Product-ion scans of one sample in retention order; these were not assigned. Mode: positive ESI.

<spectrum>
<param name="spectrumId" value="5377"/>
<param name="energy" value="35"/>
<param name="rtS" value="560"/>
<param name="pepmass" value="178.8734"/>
<mz>52.3127 57.4570 58.2660 63.0478 63.6546 88.0219 91.7940 148.5769 149.5712 178.8744</mz>
<int>57 53 64 53 56 100 57 61 58 64</int>
</spectrum>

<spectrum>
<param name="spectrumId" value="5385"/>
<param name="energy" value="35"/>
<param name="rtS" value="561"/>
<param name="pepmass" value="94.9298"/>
<mz>63.0449 94.9299</mz>
<int>41 100</int>
</spectrum>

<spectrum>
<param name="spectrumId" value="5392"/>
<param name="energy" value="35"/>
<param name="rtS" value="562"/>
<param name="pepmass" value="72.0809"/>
<mz>59.2570 72.0812</mz>
<int>7 100</int>
</spectrum>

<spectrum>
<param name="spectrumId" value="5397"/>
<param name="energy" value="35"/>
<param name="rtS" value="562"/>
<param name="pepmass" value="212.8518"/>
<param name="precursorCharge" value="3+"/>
<mz>54.5608 54.9337 59.6018 94.9300 97.2279 112.1125 112.8960 114.8931 120.1775 124.7194 134.5799 149.9739 149.9911 159.4896 171.1574 212.8522 329.1810 437.4688 461.1010 609.8387 617.1956</mz>
<int>17 16 19 37 19 21 23 23 20 18 19 17 23 17 18 100 18 22 20 22 28</int>
</spectrum>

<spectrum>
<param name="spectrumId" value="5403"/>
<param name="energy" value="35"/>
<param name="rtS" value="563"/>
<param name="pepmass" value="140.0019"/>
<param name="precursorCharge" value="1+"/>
<mz>69.0337 121.1011</mz>
<int>100 31</int>
</spectrum>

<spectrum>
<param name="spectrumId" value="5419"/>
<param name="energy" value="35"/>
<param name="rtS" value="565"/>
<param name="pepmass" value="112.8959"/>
<mz>56.0496 70.0656 112.8960</mz>
<int>40 27 100</int>
</spectrum>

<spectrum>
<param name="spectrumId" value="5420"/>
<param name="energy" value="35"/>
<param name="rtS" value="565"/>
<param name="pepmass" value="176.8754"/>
<mz>69.8825 84.9236 111.0796 139.1145 139.1356 149.8467 151.0497 176.8759</mz>
<int>8 8 15 11 9 8 9 100</int>
</spectrum>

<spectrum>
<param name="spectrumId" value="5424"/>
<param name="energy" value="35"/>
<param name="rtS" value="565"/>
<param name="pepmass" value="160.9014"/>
<mz>52.9302 79.0089 106.9927 135.1004 160.9018</mz>
<int>21 25 28 31 100</int>
</spectrum>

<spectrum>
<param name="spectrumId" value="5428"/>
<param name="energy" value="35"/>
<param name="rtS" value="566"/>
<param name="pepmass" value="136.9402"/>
<mz>67.0544 81.0702 85.1117 95.0857 119.0355</mz>
<int>26 100 26 47 35</int>
</spectrum>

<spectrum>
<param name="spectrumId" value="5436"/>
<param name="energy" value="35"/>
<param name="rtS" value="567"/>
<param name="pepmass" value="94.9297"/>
<mz>51.1343 52.4544 55.2402 57.4947 59.2721 59.4521 62.6270 83.3620 94.9299</mz>
<int>37 32 32 33 34 33 33 41 100</int>
</spectrum>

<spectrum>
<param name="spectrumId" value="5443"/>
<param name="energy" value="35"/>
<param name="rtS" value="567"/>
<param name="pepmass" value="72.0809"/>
<mz>50.6331 62.5369 65.6732 72.0812</mz>
<int>6 7 7 100</int>
</spectrum>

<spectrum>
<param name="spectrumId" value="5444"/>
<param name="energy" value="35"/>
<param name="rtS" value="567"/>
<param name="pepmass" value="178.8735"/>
<mz>62.0218 72.0690 88.0220 178.8739</mz>
<int>59 62 91 100</int>
</spectrum>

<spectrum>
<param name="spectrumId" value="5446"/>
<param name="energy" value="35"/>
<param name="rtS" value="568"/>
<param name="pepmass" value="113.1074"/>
<mz>93.0674 113.1078</mz>
<int>7 100</int>
</spectrum>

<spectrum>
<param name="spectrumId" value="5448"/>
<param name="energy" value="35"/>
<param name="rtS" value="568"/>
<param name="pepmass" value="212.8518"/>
<mz>63.0524 94.9300 114.8933 149.9622 149.9701 149.9964 150.0156 150.0229 182.1173 212.8525</mz>
<int>35 48 49 41 47 42 38 38 35 100</int>
</spectrum>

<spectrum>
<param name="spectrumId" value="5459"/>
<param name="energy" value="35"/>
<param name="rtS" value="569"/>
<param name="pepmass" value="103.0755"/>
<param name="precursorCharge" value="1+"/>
<mz>53.0557 55.0579 60.0447 61.0287 68.0846 81.0241 86.0967</mz>
<int>51 67 100 82 80 57 71</int>
</spectrum>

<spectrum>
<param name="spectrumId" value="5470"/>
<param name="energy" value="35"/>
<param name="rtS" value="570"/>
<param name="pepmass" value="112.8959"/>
<mz>70.0652 72.9057 79.9677 112.8960</mz>
<int>32 26 25 100</int>
</spectrum>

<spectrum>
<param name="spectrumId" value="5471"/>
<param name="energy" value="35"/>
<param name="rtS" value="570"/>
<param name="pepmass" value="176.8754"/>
<mz>54.9047 111.0793 121.1585 139.0767 176.8761</mz>
<int>9 10 9 9 100</int>
</spectrum>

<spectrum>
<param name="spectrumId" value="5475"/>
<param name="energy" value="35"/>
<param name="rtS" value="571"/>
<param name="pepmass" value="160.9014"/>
<mz>78.0075 108.9705 118.0257 157.1897 160.9021</mz>
<int>19 18 22 20 100</int>
</spectrum>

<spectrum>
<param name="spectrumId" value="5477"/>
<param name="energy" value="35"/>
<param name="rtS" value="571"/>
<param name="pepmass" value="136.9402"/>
<mz>75.0743 81.0702 91.0509 91.0544 95.0859</mz>
<int>29 100 30 30 61</int>
</spectrum>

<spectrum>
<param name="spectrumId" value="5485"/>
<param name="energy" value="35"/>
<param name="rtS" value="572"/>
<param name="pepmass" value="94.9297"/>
<mz>94.0656 94.9299 95.0609 95.0688</mz>
<int>100 27 19 18</int>
</spectrum>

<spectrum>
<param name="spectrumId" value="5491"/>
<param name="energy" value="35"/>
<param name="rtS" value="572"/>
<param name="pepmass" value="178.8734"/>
<mz>88.0218 114.1010 115.9195 119.1210 131.0937 178.8739</mz>
<int>100 40 36 37 39 76</int>
</spectrum>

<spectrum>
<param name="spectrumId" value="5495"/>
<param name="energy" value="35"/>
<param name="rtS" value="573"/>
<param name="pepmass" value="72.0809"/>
<mz>67.1808 72.0812</mz>
<int>7 100</int>
</spectrum>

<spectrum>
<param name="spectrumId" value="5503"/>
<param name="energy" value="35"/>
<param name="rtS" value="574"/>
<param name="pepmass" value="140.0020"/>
<mz>53.9849 64.9443 69.0339 119.9487 132.0004 135.8394</mz>
<int>22 20 100 19 20 22</int>
</spectrum>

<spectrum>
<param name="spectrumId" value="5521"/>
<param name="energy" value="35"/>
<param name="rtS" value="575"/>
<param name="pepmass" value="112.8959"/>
<mz>56.0106 62.9286 84.0811 91.0996 112.8963</mz>
<int>21 19 27 18 100</int>
</spectrum>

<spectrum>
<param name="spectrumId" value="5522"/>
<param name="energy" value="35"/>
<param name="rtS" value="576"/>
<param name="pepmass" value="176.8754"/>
<mz>55.0008 65.9703 77.0910 77.0935 176.8759</mz>
<int>9 8 9 8 100</int>
</spectrum>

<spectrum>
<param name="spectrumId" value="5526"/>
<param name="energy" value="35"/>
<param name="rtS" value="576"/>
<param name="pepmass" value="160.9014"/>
<mz>57.9965 62.9435 129.1735 133.1713 160.9016</mz>
<int>25 22 21 20 100</int>
</spectrum>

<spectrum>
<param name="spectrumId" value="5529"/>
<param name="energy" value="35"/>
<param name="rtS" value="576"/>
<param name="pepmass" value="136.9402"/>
<mz>52.9168 81.0701 95.0858 119.0356</mz>
<int>23 100 54 50</int>
</spectrum>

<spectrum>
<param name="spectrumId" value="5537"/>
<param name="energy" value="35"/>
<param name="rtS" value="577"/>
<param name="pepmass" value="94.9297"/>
<mz>65.0095 94.9299</mz>
<int>23 100</int>
</spectrum>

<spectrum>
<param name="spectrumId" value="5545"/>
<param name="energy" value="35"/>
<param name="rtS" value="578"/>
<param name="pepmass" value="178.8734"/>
<mz>53.5856 55.2927 59.7946 80.5461 88.0219 93.2421 102.0365 109.2603 116.5841 134.3330 139.3862 173.5459 178.8739</mz>
<int>26 27 24 27 67 26 31 29 27 31 27 100 79</int>
</spectrum>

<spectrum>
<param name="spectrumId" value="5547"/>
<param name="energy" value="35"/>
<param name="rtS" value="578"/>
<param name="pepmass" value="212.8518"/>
<mz>66.8974 95.9054 109.1258 112.1126 114.8932 157.1944 212.8528</mz>
<int>52 49 54 55 63 52 100</int>
</spectrum>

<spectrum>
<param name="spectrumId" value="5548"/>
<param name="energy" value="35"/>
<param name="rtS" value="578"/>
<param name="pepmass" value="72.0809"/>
<mz>50.8220 72.0812</mz>
<int>9 100</int>
</spectrum>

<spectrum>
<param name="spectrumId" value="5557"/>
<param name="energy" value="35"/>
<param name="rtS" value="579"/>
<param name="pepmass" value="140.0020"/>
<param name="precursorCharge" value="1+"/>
<mz>50.9464 51.9038 69.0338 75.9541 81.0243 86.9279 95.9927</mz>
<int>25 28 100 32 34 27 26</int>
</spectrum>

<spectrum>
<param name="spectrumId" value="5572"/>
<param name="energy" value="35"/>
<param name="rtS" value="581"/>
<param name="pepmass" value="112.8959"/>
<mz>53.1934 67.1081 78.2944 104.6432 108.6162 112.8961</mz>
<int>23 25 29 24 26 100</int>
</spectrum>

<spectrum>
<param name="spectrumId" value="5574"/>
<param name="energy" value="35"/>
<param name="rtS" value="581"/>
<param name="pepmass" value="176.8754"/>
<mz>111.0795 115.1336 162.1148 176.8757</mz>
<int>10 8 10 100</int>
</spectrum>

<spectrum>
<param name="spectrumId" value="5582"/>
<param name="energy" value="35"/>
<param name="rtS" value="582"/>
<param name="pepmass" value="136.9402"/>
<mz>67.0546 81.0704 95.0861 106.0779</mz>
<int>24 100 44 21</int>
</spectrum>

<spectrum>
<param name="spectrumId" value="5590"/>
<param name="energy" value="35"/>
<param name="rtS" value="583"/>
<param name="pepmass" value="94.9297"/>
<mz>78.9225 94.9300</mz>
<int>26 100</int>
</spectrum>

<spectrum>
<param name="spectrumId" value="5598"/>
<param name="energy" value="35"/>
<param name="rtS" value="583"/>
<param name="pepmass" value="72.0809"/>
<mz>72.0812</mz>
<int>100</int>
</spectrum>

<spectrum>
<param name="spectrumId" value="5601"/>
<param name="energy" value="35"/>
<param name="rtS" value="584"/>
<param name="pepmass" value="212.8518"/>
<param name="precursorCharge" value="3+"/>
<mz>51.1219 53.6853 56.4399 62.8044 66.4854 67.9615 70.7074 82.0972 82.1683 90.6869 94.4392 94.9301 105.8016 112.1121 114.8933 148.2217 149.9627 149.9710 149.9803 149.9978 173.5462 195.1231 201.7956 212.8526 226.2283 379.8506</mz>
<int>16 16 17 16 17 15 16 16 16 16 18 20 16 34 37 16 15 18 24 26 31 20 16 100 16 17</int>
</spectrum>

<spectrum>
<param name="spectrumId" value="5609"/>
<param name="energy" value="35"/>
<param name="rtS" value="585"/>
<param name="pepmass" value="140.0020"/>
<mz>69.0337 79.0288 102.0917</mz>
<int>100 22 24</int>
</spectrum>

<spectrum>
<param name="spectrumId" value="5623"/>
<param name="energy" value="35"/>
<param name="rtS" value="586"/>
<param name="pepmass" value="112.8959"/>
<mz>58.2851 65.0633 68.2572 74.7134 80.5844 112.8960</mz>
<int>22 21 23 23 23 100</int>
</spectrum>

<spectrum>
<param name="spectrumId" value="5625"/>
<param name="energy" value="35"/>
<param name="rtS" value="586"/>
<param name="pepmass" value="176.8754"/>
<mz>58.9095 59.0495 85.9099 89.0258 107.9042 111.0795 112.0892 176.8758</mz>
<int>9 10 8 9 10 8 9 100</int>
</spectrum>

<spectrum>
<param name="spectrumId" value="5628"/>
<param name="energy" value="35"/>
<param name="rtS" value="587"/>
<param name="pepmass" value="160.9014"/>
<mz>53.9751 55.9590 160.9018</mz>
<int>25 33 100</int>
</spectrum>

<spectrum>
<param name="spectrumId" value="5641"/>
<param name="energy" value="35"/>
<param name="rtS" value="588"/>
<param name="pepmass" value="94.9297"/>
<mz>71.8886 94.9298</mz>
<int>35 100</int>
</spectrum>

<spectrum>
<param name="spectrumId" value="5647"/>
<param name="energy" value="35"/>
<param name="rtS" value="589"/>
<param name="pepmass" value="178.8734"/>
<mz>88.0219 169.0873 175.0571 178.8740</mz>
<int>96 55 50 100</int>
</spectrum>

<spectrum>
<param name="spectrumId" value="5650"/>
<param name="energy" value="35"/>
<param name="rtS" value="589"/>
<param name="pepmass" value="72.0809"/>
<mz>56.4897 64.4661 72.0812</mz>
<int>7 7 100</int>
</spectrum>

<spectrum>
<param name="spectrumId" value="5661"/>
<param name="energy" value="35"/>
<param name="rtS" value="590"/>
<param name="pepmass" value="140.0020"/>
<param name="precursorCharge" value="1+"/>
<mz>55.9717 67.8834 69.0337</mz>
<int>25 27 100</int>
</spectrum>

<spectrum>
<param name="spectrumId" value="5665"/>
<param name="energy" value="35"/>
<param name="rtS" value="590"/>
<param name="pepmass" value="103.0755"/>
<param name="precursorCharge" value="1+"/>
<mz>58.7922 60.0446 61.0287 66.2077 67.8183 74.1326 86.0968 94.5850</mz>
<int>46 81 100 36 40 41 44 49</int>
</spectrum>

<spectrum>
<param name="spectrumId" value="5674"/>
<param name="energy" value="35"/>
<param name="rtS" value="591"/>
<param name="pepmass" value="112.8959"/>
<mz>54.4566 65.0354 82.3396 85.2429 101.6266 112.8962</mz>
<int>22 19 24 20 18 100</int>
</spectrum>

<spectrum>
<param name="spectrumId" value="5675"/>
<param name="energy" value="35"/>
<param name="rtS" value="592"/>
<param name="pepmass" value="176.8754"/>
<mz>50.9882 68.9473 91.0434 101.9424 106.1343 110.0844 111.0796 139.8606 162.0467 170.0411 175.1767 176.8761</mz>
<int>9 9 10 9 9 9 13 10 10 9 10 100</int>
</spectrum>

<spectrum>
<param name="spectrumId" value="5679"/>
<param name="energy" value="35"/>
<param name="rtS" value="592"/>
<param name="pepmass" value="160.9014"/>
<mz>53.0150 54.4399 56.2532 57.3347 79.8453 82.5821 82.9027 90.5267 90.5304 138.2771 160.9019</mz>
<int>33 31 32 29 31 31 28 27 30 42 100</int>
</spectrum>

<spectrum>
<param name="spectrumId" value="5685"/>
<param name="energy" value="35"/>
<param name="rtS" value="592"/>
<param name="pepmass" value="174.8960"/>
<mz>57.3689 61.4207 80.1727 85.2197 100.0760 103.5993 105.2028 136.5735 162.8162 169.5285</mz>
<int>65 58 67 59 100 61 55 67 60 58</int>
</spectrum>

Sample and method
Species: Vibrio cholerae
Instrument: Thermo Fusion Orbitrap
Sample: genotype: wild type; material: bacterial cells; strain: N16961 background; method: hilic pos; sample source: Bacterial origin
Title: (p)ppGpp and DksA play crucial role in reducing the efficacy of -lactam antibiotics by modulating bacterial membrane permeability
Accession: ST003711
